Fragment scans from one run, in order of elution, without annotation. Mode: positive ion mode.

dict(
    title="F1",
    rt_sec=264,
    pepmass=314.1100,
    peak_list={296.116: 1, 296.083: 7, 278.073: 2, 250.092: 2, 248.079: 3, 179.037: 3, 178.088: 1, 178.073: 7, 165.061: 3, 164.077: 2, 164.057: 15, 161.030: 1, 148.063: 2, 143.018: 3, 137.065: 8, 137.045: 3, 136.100: 2, 136.062: 100, 119.035: 4, 109.051: 1, 98.030: 2, 97.028: 23}
)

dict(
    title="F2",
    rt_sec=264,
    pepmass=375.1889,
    peak_list={331.170: 13, 331.131: 8, 330.145: 24, 313.172: 22, 248.007: 10, 245.007: 9, 238.011: 10, 230.109: 15, 229.098: 21, 209.113: 15, 199.069: 8, 198.154: 9, 186.109: 11, 185.107: 52, 185.094: 19, 184.104: 25, 184.079: 8, 183.118: 10, 183.093: 100, 174.081: 9, 171.084: 14, 170.095: 16, 169.080: 13, 168.081: 42, 167.072: 39, 158.090: 12, 157.077: 8, 156.078: 51, 147.980: 9, 147.090: 8, 147.047: 8, 141.079: 8, 133.057: 9, 124.077: 9, 117.058: 10, 110.058: 11}
)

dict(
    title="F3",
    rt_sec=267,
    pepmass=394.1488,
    peak_list={352.983: 32, 333.705: 40, 332.130: 60, 328.818: 37, 297.033: 31, 294.998: 34, 265.084: 40, 255.857: 31, 251.092: 33, 249.064: 47, 248.062: 52, 247.074: 75, 237.027: 30, 230.934: 31, 221.092: 31, 202.051: 55, 184.050: 34, 176.076: 38, 176.041: 30, 175.037: 77, 175.033: 54, 174.089: 34, 174.055: 31, 172.990: 29, 167.042: 33, 165.071: 30, 156.048: 29, 148.079: 31, 144.045: 100, 143.028: 34, 130.067: 66, 130.052: 62, 108.082: 29, 105.030: 29, 103.052: 30, 84.044: 41}
)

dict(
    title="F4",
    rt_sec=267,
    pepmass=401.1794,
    peak_list={383.146: 42, 365.136: 100, 319.137: 32, 317.115: 44, 304.141: 17, 271.147: 26, 270.120: 17, 266.120: 22, 263.857: 16, 256.096: 16, 238.073: 41, 233.063: 17, 226.067: 24, 225.086: 14, 222.124: 17, 222.094: 16, 208.058: 39, 205.020: 17, 194.085: 27, 186.045: 14, 182.982: 15, 178.095: 14, 176.069: 39, 172.057: 14, 169.062: 15, 168.056: 21, 160.073: 17, 153.030: 17, 137.097: 14, 136.950: 16, 130.051: 18, 122.060: 22, 121.081: 15, 111.046: 14, 110.061: 17, 97.028: 14}
)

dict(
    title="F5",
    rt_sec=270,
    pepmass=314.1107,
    peak_list={312.324: 18, 312.147: 26, 299.092: 17, 298.132: 21, 297.121: 20, 296.077: 30, 277.117: 18, 253.107: 34, 253.076: 17, 233.093: 20, 230.058: 21, 227.103: 17, 224.084: 22, 207.092: 38, 203.930: 21, 201.043: 19, 193.103: 17, 187.108: 100, 186.122: 22, 184.971: 20, 175.088: 17, 175.035: 19, 164.057: 43, 161.074: 19, 148.070: 17, 140.052: 21, 137.068: 22, 136.062: 91, 132.066: 21, 131.044: 17, 130.086: 29, 130.061: 24, 118.034: 19, 115.051: 17, 103.022: 17, 97.028: 56}
)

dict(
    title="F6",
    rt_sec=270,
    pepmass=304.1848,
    peak_list={270.047: 5, 267.047: 6, 262.065: 5, 261.184: 9, 260.202: 7, 260.182: 23, 260.162: 9, 235.023: 6, 227.103: 7, 222.076: 6, 213.148: 7, 202.109: 20, 201.126: 17, 201.102: 100, 199.121: 6, 197.050: 5, 196.093: 7, 193.949: 5, 187.082: 6, 186.107: 6, 183.090: 5, 183.073: 6, 172.053: 6, 171.090: 16, 170.081: 16, 162.029: 6, 159.096: 11, 157.083: 6, 155.118: 7, 134.100: 5, 128.924: 5, 124.050: 6, 113.058: 5, 110.058: 7, 100.022: 5, 84.084: 6}
)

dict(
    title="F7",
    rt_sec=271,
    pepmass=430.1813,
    peak_list={410.159: 50, 410.140: 22, 401.251: 20, 393.157: 36, 392.148: 64, 376.970: 23, 374.136: 42, 344.125: 100, 344.001: 22, 329.137: 20, 329.051: 28, 302.115: 17, 301.113: 16, 292.031: 17, 266.037: 17, 256.073: 18, 255.108: 20, 249.083: 16, 247.103: 18, 247.067: 26, 244.121: 18, 240.077: 16, 238.086: 17, 231.085: 16, 220.063: 27, 216.982: 20, 176.003: 17, 175.080: 26, 172.095: 16, 162.068: 17, 137.047: 28, 136.063: 85, 125.022: 16, 121.074: 16, 85.021: 17, 84.043: 28}
)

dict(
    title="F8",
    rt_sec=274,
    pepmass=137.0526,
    peak_list={128.042: 12, 119.056: 11, 119.046: 14, 119.035: 100, 114.951: 5, 112.052: 13, 110.930: 9, 110.112: 5, 110.050: 16, 110.035: 77, 109.972: 6, 107.031: 13, 97.919: 5, 96.035: 14, 94.041: 12, 92.022: 19, 91.074: 11, 91.050: 14, 77.040: 13}
)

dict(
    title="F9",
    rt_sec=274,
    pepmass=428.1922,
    peak_list={412.174: 5, 411.156: 7, 410.163: 22, 393.156: 11, 392.147: 20, 391.124: 7, 374.144: 19, 356.128: 11, 346.125: 6, 345.127: 9, 344.124: 23, 337.029: 6, 297.014: 6, 268.119: 12, 268.098: 23, 266.113: 15, 241.992: 9, 241.963: 8, 236.958: 8, 227.948: 6, 223.965: 7, 220.980: 7, 208.060: 13, 176.069: 7, 175.088: 14, 172.057: 8, 163.057: 5, 152.056: 15, 151.090: 6, 144.086: 10, 137.064: 13, 136.061: 100, 115.045: 11, 102.092: 6, 84.079: 6, 84.045: 6}
)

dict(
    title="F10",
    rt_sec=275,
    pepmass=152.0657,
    peak_list={136.057: 10, 136.037: 13, 135.031: 97, 134.976: 4, 129.981: 6, 129.047: 7, 128.046: 22, 128.007: 3, 111.038: 13, 110.033: 100, 110.003: 6, 109.987: 5, 109.063: 5, 108.079: 15, 108.035: 6, 107.045: 5, 80.025: 7}
)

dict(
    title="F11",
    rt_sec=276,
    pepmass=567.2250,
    peak_list={557.242: 2, 551.654: 2, 531.192: 2, 511.773: 2, 480.100: 2, 478.103: 2, 472.995: 2, 470.525: 2, 447.124: 2, 447.030: 3, 428.018: 2, 369.061: 2, 338.000: 2, 324.071: 2, 321.190: 2, 319.034: 2, 304.974: 2, 301.990: 2, 285.100: 6, 284.096: 34, 262.040: 2, 258.063: 2, 239.103: 2, 237.062: 2, 229.900: 2, 212.049: 2, 193.962: 2, 190.067: 2, 189.097: 2, 181.121: 2, 156.066: 2, 155.117: 2, 153.061: 12, 152.078: 4, 152.056: 100, 146.017: 2}
)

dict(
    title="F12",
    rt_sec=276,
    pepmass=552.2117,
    peak_list={550.113: 23, 537.096: 20, 505.125: 21, 496.925: 19, 487.984: 17, 483.043: 20, 464.986: 17, 454.045: 17, 438.119: 28, 419.490: 19, 416.055: 17, 403.093: 21, 393.713: 19, 378.975: 18, 365.965: 23, 353.049: 20, 310.167: 19, 299.145: 17, 295.182: 17, 285.060: 18, 284.098: 70, 273.183: 17, 250.937: 18, 246.039: 20, 211.094: 20, 204.089: 21, 203.910: 18, 196.063: 19, 174.073: 19, 153.059: 22, 152.057: 100, 151.052: 18, 143.072: 16, 137.047: 50, 134.038: 20, 108.045: 21}
)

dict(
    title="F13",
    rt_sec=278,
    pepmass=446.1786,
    peak_list={446.183: 5, 444.171: 4, 405.201: 3, 404.182: 4, 403.200: 7, 402.239: 3, 389.147: 21, 388.137: 3, 385.188: 3, 348.768: 3, 330.872: 3, 308.089: 7, 304.140: 4, 299.063: 3, 261.117: 3, 260.107: 6, 260.047: 3, 256.070: 5, 228.070: 3, 221.121: 3, 215.081: 4, 213.159: 3, 213.135: 12, 186.119: 4, 186.076: 4, 185.071: 3, 172.988: 3, 171.088: 3, 169.076: 3, 157.089: 3, 152.071: 14, 152.057: 100, 145.049: 3, 120.045: 3, 114.052: 3, 110.062: 4}
)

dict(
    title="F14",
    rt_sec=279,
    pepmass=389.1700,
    peak_list={389.166: 27, 371.136: 42, 371.120: 50, 326.114: 22, 325.146: 26, 301.028: 24, 285.039: 22, 283.996: 22, 278.035: 22, 260.096: 100, 258.101: 24, 235.124: 23, 233.168: 21, 232.108: 22, 215.079: 35, 213.119: 22, 199.988: 24, 185.086: 22, 171.967: 21, 170.087: 24, 170.053: 27, 169.134: 23, 169.078: 21, 168.056: 25, 160.071: 21, 158.094: 29, 157.094: 23, 157.073: 41, 150.092: 23, 149.025: 99, 145.080: 22, 144.079: 22, 143.072: 27, 142.066: 60, 131.051: 21, 129.103: 21}
)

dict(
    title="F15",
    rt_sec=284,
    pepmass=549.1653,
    peak_list={547.133: 17, 532.148: 15, 506.182: 19, 488.140: 19, 476.464: 15, 475.212: 17, 464.936: 15, 438.094: 100, 417.930: 16, 394.105: 14, 361.003: 15, 348.110: 14, 339.126: 14, 339.008: 15, 328.047: 34, 327.043: 31, 320.891: 15, 316.096: 16, 308.137: 16, 306.147: 19, 300.104: 23, 269.067: 24, 263.074: 16, 259.087: 15, 250.121: 16, 245.084: 16, 244.103: 26, 213.895: 15, 208.078: 27, 195.012: 16, 184.091: 16, 112.049: 73, 103.050: 17, 99.054: 15, 97.034: 26, 97.028: 34}
)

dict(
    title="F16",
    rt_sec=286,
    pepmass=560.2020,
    peak_list={560.196: 9, 543.160: 16, 542.158: 27, 497.123: 5, 492.584: 5, 438.696: 5, 433.131: 8, 432.127: 17, 431.152: 12, 431.122: 62, 356.091: 8, 303.079: 6, 302.087: 13, 302.078: 16, 284.072: 8, 270.068: 9, 270.036: 10, 269.064: 6, 269.052: 8, 268.029: 5, 267.833: 5, 248.032: 11, 233.053: 6, 223.054: 5, 222.020: 10, 210.022: 5, 199.073: 9, 183.029: 6, 182.027: 47, 164.014: 12, 156.037: 6, 156.011: 100, 129.065: 13, 129.019: 5, 124.039: 11, 84.044: 12}
)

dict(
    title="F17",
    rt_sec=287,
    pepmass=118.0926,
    peak_list={115.999: 100, 113.962: 97, 107.018: 97, 106.943: 97, 96.059: 25, 87.006: 78}
)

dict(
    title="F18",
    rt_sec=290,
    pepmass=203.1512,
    peak_list={201.122: 2, 187.172: 2, 187.111: 10, 186.111: 69, 182.088: 2, 180.981: 3, 177.984: 3, 175.090: 3, 174.103: 2, 157.096: 4, 148.992: 5, 148.976: 3, 145.106: 3, 143.072: 2, 142.067: 3, 141.111: 17, 141.065: 3, 140.145: 3, 140.120: 14, 140.107: 100, 136.952: 9, 132.990: 5, 131.973: 2, 127.050: 3, 122.110: 4, 119.073: 3, 118.941: 3, 118.084: 5, 117.948: 3, 115.055: 2, 113.965: 3, 108.959: 2, 103.052: 3, 88.049: 2, 86.059: 14, 84.080: 3}
)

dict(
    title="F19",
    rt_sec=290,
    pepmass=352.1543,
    peak_list={311.141: 4, 309.140: 5, 308.175: 12, 308.144: 100, 290.134: 38, 275.103: 10, 274.101: 6, 268.134: 9, 260.082: 13, 257.078: 4, 250.118: 34, 250.089: 8, 250.073: 6, 249.099: 4, 249.069: 46, 233.074: 8, 233.061: 4, 231.060: 18, 222.095: 4, 221.073: 9, 203.065: 6, 188.069: 5, 170.079: 13, 166.087: 14, 162.057: 4, 149.057: 4, 141.011: 4, 137.016: 4, 124.076: 8, 123.025: 5, 120.081: 17, 119.092: 4, 113.016: 6, 112.008: 9, 94.065: 9, 84.052: 5}
)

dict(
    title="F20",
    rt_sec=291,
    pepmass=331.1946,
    peak_list={314.154: 4, 313.169: 2, 286.159: 3, 233.112: 4, 203.087: 2, 202.135: 4, 202.094: 2, 187.121: 10, 186.135: 3, 186.114: 13, 186.101: 3, 185.110: 11, 185.071: 4, 168.080: 2, 167.090: 9, 166.111: 4, 166.087: 71, 159.098: 2, 158.097: 2, 157.097: 2, 157.077: 3, 156.068: 2, 152.079: 2, 149.959: 2, 149.059: 2, 143.072: 7, 121.086: 7, 121.082: 8, 120.115: 2, 120.081: 100, 107.050: 5, 106.066: 2, 103.063: 2, 103.053: 12, 93.069: 4, 86.098: 3}
)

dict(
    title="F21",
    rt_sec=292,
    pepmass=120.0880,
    peak_list={118.086: 3, 118.067: 2, 104.057: 15, 103.054: 100, 102.046: 3, 94.073: 2, 93.079: 2, 93.069: 10, 93.057: 2, 92.059: 1, 91.054: 19, 89.036: 1, 77.039: 2}
)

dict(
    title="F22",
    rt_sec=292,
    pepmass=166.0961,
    peak_list={131.050: 1, 121.085: 15, 120.081: 100, 118.066: 2, 107.049: 4, 105.045: 1, 104.058: 3, 103.054: 35, 102.047: 2, 95.050: 1, 93.070: 4, 92.057: 1, 91.054: 10, 79.054: 3, 77.039: 2}
)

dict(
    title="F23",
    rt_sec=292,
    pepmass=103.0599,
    peak_list={95.058: 24, 77.040: 100}
)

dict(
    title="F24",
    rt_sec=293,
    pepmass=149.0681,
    peak_list={142.999: 5, 122.905: 3, 121.037: 5, 121.027: 5, 120.089: 6, 116.972: 4, 107.050: 12, 105.057: 7, 104.057: 14, 103.130: 3, 103.054: 100, 102.044: 4, 94.028: 5, 93.080: 5, 93.068: 5, 92.900: 2, 91.069: 7, 91.060: 18, 91.057: 13, 91.005: 3, 89.004: 4, 84.048: 6, 79.051: 5, 77.036: 8}
)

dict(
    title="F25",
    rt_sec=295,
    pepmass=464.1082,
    peak_list={421.198: 1, 418.503: 1, 409.177: 1, 364.318: 1, 362.803: 1, 314.990: 1, 262.043: 1, 253.078: 22, 252.135: 1, 252.120: 3, 252.101: 8, 252.074: 100, 251.114: 1, 240.063: 1, 234.060: 4, 234.047: 2, 214.103: 1, 209.979: 1, 206.064: 5, 193.074: 1, 193.063: 2, 192.050: 14, 191.901: 1, 188.059: 8, 171.077: 2, 167.091: 1, 166.088: 2, 164.054: 1, 163.083: 3, 162.077: 27, 157.075: 1, 152.055: 1, 148.060: 4, 137.060: 2, 136.062: 11, 97.027: 3}
)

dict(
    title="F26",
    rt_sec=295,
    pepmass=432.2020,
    peak_list={385.081: 7, 340.083: 2, 299.108: 3, 294.087: 6, 278.980: 3, 274.087: 3, 269.105: 3, 267.177: 3, 266.045: 2, 250.123: 4, 250.106: 4, 249.122: 4, 249.098: 4, 249.081: 4, 243.077: 3, 236.961: 3, 223.987: 3, 204.092: 3, 199.071: 3, 187.090: 3, 186.124: 2, 183.143: 2, 167.090: 7, 166.104: 17, 166.087: 100, 165.072: 4, 159.093: 4, 158.080: 3, 149.059: 2, 145.062: 2, 136.081: 5, 136.065: 5, 121.085: 6, 120.081: 79, 103.054: 5, 102.052: 2}
)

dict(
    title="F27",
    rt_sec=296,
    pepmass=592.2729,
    peak_list={592.267: 13, 574.994: 9, 550.206: 8, 540.529: 9, 506.048: 8, 496.056: 9, 493.570: 8, 434.748: 16, 434.155: 8, 433.078: 11, 429.054: 9, 428.163: 9, 393.913: 8, 370.082: 11, 353.032: 8, 339.047: 9, 335.099: 9, 326.186: 10, 321.942: 8, 282.736: 11, 268.046: 11, 252.071: 10, 250.118: 100, 249.008: 7, 232.107: 20, 203.135: 8, 203.089: 9, 187.078: 7, 186.112: 9, 168.062: 9, 166.096: 7, 152.054: 16, 135.091: 9, 121.080: 16, 120.074: 10, 112.022: 9}
)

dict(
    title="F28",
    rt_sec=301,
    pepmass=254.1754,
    peak_list={250.118: 5, 240.148: 3, 237.124: 3, 213.962: 3, 212.137: 6, 196.114: 5, 195.139: 9, 195.114: 100, 194.127: 5, 193.108: 3, 193.086: 19, 192.064: 3, 187.088: 3, 185.094: 3, 184.927: 3, 182.084: 3, 180.115: 3, 167.116: 3, 159.087: 4, 156.998: 3, 154.140: 3, 153.100: 3, 151.080: 3, 150.103: 3, 147.080: 6, 133.065: 3, 132.043: 3, 128.073: 3, 125.077: 5, 125.070: 6, 104.107: 3, 98.061: 9, 97.079: 6, 86.058: 3, 84.042: 3, 77.041: 3}
)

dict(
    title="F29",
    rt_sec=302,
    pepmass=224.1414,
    peak_list={222.122: 7, 209.045: 26, 195.108: 7, 192.086: 7, 187.074: 8, 184.075: 7, 180.085: 13, 180.067: 51, 167.035: 15, 165.055: 100, 163.040: 16, 162.054: 46, 161.101: 10, 151.041: 7, 149.023: 18, 143.973: 7, 142.065: 7, 140.069: 8, 137.009: 7, 135.047: 7, 130.045: 8, 122.066: 7, 121.073: 16, 121.064: 31, 120.059: 15, 119.051: 11, 116.070: 7, 106.067: 7, 105.062: 8, 94.074: 7, 94.041: 7, 93.120: 7, 93.095: 10, 93.070: 41, 92.061: 21, 91.053: 58}
)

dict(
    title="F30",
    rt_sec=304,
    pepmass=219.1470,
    peak_list={204.068: 24, 200.016: 18, 194.993: 59, 181.933: 26, 178.999: 18, 177.980: 40, 176.986: 52, 176.976: 55, 175.115: 21, 167.975: 20, 162.964: 21, 162.087: 26, 160.953: 20, 159.976: 54, 157.058: 24, 156.156: 17, 153.957: 44, 148.992: 52, 145.965: 22, 140.049: 19, 136.953: 49, 132.995: 100, 131.971: 18, 130.975: 36, 125.102: 21, 122.975: 17, 118.942: 41, 116.962: 22, 114.992: 21, 107.952: 20, 107.046: 20, 102.948: 31, 100.980: 20, 100.968: 21, 100.959: 17, 86.095: 36}
)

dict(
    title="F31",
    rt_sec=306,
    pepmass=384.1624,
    peak_list={321.108: 7, 312.076: 6, 300.152: 5, 282.991: 6, 250.142: 13, 250.120: 100, 244.976: 6, 233.168: 6, 232.110: 69, 219.071: 6, 218.138: 5, 187.088: 7, 186.115: 7, 186.102: 12, 178.119: 5, 175.123: 5, 167.093: 6, 162.078: 7, 146.059: 6, 136.078: 6, 130.047: 5, 129.078: 6, 122.079: 9, 122.060: 8, 121.107: 12, 121.076: 100, 106.067: 10, 100.076: 5, 99.004: 5, 96.045: 5, 94.066: 5, 92.051: 8, 91.058: 5, 85.029: 5, 84.060: 5, 84.043: 11}
)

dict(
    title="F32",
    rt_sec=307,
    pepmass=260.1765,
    peak_list={252.154: 16, 245.926: 14, 234.144: 20, 232.112: 25, 226.867: 18, 219.034: 15, 216.135: 16, 212.087: 14, 194.993: 14, 188.080: 21, 185.984: 86, 184.994: 14, 180.082: 27, 179.010: 19, 178.070: 15, 176.984: 100, 168.098: 16, 159.972: 29, 158.971: 30, 157.064: 21, 156.960: 17, 153.955: 26, 150.982: 15, 148.107: 14, 142.017: 18, 136.953: 59, 134.067: 14, 133.948: 13, 126.065: 15, 125.958: 13, 121.078: 23, 118.942: 15, 116.049: 15, 113.032: 41, 107.062: 15, 84.045: 42}
)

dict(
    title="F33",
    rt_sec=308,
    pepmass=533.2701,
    peak_list={515.266: 14, 515.229: 100, 498.224: 7, 497.225: 27, 480.439: 7, 477.654: 8, 386.200: 13, 386.183: 33, 370.154: 10, 369.163: 29, 368.178: 11, 368.161: 8, 295.135: 12, 270.133: 8, 256.120: 7, 246.094: 9, 242.129: 8, 242.103: 12, 241.119: 10, 241.099: 29, 240.114: 17, 240.096: 9, 227.129: 8, 227.116: 8, 227.101: 15, 225.155: 6, 225.098: 21, 224.092: 31, 212.104: 40, 211.108: 12, 211.087: 73, 195.097: 13, 186.115: 9, 180.076: 8, 167.075: 11, 106.067: 10}
)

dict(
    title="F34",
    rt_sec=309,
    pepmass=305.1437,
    peak_list={288.065: 32, 287.157: 19, 263.135: 28, 263.110: 100, 262.050: 18, 257.103: 17, 233.040: 15, 232.041: 19, 229.930: 15, 222.133: 17, 221.094: 22, 219.152: 22, 219.123: 71, 201.117: 18, 190.978: 15, 179.105: 16, 178.113: 34, 178.095: 38, 177.954: 17, 177.118: 46, 161.112: 19, 153.095: 22, 150.102: 16, 134.077: 17, 134.067: 46, 132.096: 15, 130.978: 19, 121.070: 16, 111.041: 15, 106.068: 15, 101.106: 21, 99.089: 18, 98.983: 18, 95.061: 19, 87.944: 20, 84.043: 16}
)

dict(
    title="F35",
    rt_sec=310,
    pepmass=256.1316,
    peak_list={256.128: 41, 254.148: 11, 254.064: 30, 237.157: 11, 225.103: 17, 224.093: 11, 222.101: 17, 212.109: 13, 211.083: 18, 210.006: 12, 205.088: 12, 203.128: 11, 202.995: 12, 200.198: 12, 197.039: 29, 190.061: 10, 188.099: 16, 188.038: 11, 180.083: 29, 169.100: 13, 168.076: 11, 167.076: 11, 159.092: 12, 153.072: 11, 152.100: 11, 150.038: 12, 148.993: 11, 147.116: 10, 141.957: 11, 136.930: 10, 133.067: 11, 130.048: 28, 104.052: 15, 95.010: 31, 86.029: 11, 85.027: 100}
)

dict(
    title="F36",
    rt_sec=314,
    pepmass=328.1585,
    peak_list={326.159: 7, 326.152: 7, 311.138: 7, 311.123: 7, 310.129: 100, 293.123: 11, 293.109: 4, 292.116: 51, 286.160: 8, 282.160: 5, 282.133: 4, 266.125: 4, 265.125: 5, 264.124: 31, 246.113: 4, 228.097: 4, 186.093: 4, 178.088: 11, 167.077: 4, 166.100: 8, 166.089: 17, 162.090: 5, 161.068: 5, 144.082: 5, 143.028: 4, 133.086: 8, 133.066: 5, 132.079: 17, 130.064: 5, 127.035: 4, 121.085: 4, 120.093: 4, 120.081: 14, 105.072: 4, 103.052: 8, 91.055: 5}
)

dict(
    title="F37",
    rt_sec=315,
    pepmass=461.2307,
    peak_list={459.713: 21, 459.161: 18, 420.190: 14, 417.208: 33, 405.950: 17, 401.137: 15, 401.104: 15, 399.175: 14, 379.104: 15, 372.084: 14, 333.151: 17, 317.988: 14, 312.108: 19, 296.865: 15, 294.031: 15, 282.116: 15, 262.122: 15, 252.074: 100, 251.109: 14, 243.092: 14, 232.108: 27, 231.037: 14, 213.101: 34, 196.095: 17, 188.059: 16, 187.121: 29, 181.098: 15, 173.085: 13, 141.050: 17, 130.084: 14, 130.045: 21, 119.073: 15, 110.075: 14, 97.034: 14, 95.061: 15, 84.045: 16}
)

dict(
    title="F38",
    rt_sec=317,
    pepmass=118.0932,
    peak_list={114.055: 22, 113.913: 13, 112.090: 13, 111.984: 100, 105.035: 45, 96.009: 56, 89.038: 49}
)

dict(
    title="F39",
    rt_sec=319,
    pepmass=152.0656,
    peak_list={150.113: 18, 135.086: 17, 135.035: 100, 128.047: 16, 123.083: 13, 110.054: 21, 110.043: 20, 110.032: 15, 106.090: 20, 105.049: 18, 105.030: 17}
)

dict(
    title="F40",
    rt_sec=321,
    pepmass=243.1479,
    peak_list={241.107: 19, 226.075: 9, 219.148: 9, 211.108: 9, 206.122: 9, 197.152: 21, 197.132: 9, 196.061: 11, 193.084: 9, 190.961: 8, 187.960: 9, 186.101: 12, 185.098: 8, 184.100: 10, 183.108: 9, 182.053: 10, 180.063: 10, 179.060: 8, 165.053: 11, 164.093: 10, 159.970: 19, 141.965: 8, 141.956: 9, 140.109: 18, 127.051: 100, 124.091: 9, 117.043: 9, 115.979: 10, 115.053: 9, 110.038: 9, 110.025: 14, 102.055: 9, 99.045: 21, 84.084: 9, 84.047: 27, 83.064: 10}
)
